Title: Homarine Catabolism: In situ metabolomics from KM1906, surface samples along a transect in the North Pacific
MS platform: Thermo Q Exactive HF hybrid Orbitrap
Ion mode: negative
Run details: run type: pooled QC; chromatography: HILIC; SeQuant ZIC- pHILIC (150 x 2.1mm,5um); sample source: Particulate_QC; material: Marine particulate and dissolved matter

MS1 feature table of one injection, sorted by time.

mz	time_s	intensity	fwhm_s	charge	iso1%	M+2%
254.906	1045	5.3e4	8	-	-	-
297.153	1045	5.2e4	4	-	-	-
228.089	1046	1.0e5	17	-	-	-
185.083	1046	8.7e4	19	-	-	-
89.013	1046	7.4e4	7	-	-	-
120.019	1046	6.1e4	15	-	-	-
137.035	1047	1.2e5	10	-	-	-
139.050	1047	7.3e4	25	-	-	-
294.889	1047	6.0e4	10	-	-	-
188.093	1047	5.8e4	7	-	-	-
135.035	1047	5.7e4	11	-	-	-
122.035	1048	3.5e5	7	-	-	-
107.024	1048	3.0e5	28	-	-	-
81.045	1048	2.8e5	9	-	-	-
95.024	1048	2.7e5	10	-	-	-
124.051	1048	2.3e5	9	-	-	-
107.043	1048	2.2e5	16	-	-	-
162.066	1048	2.2e5	23	-	-	-
111.055	1048	1.9e5	7	-	-	-
146.071	1048	1.6e5	20	-	-	-
134.071	1048	1.2e5	11	-	-	-
69.008	1048	1.2e5	10	-	-	-
205.996	1048	1.0e5	25	-	-	-
152.046	1048	1.0e5	17	-	-	-
135.030	1048	9.0e4	15	-	-	-
110.043	1048	8.7e4	33	-	-	-
98.035	1048	8.6e4	13	-	-	-
104.024	1048	8.5e4	11	-	-	-
174.961	1048	8.2e4	64	-	-	-
94.003	1048	8.2e4	16	-	-	-
108.056	1048	7.6e4	12	-	-	-
160.062	1048	7.5e4	17	-	-	-
154.061	1048	6.3e4	10	-	-	-
358.881	1049	1.7e5	20	-	-	-
125.899	1049	5.5e4	15	-	-	-
66.009	1050	2.7e5	9	-	-	-
150.030	1050	9.8e4	22	-	-	-
100.039	1050	7.4e4	18	-	-	-
176.057	1050	5.7e4	11	-	-	-
280.903	1050	5.4e4	7	-	-	-
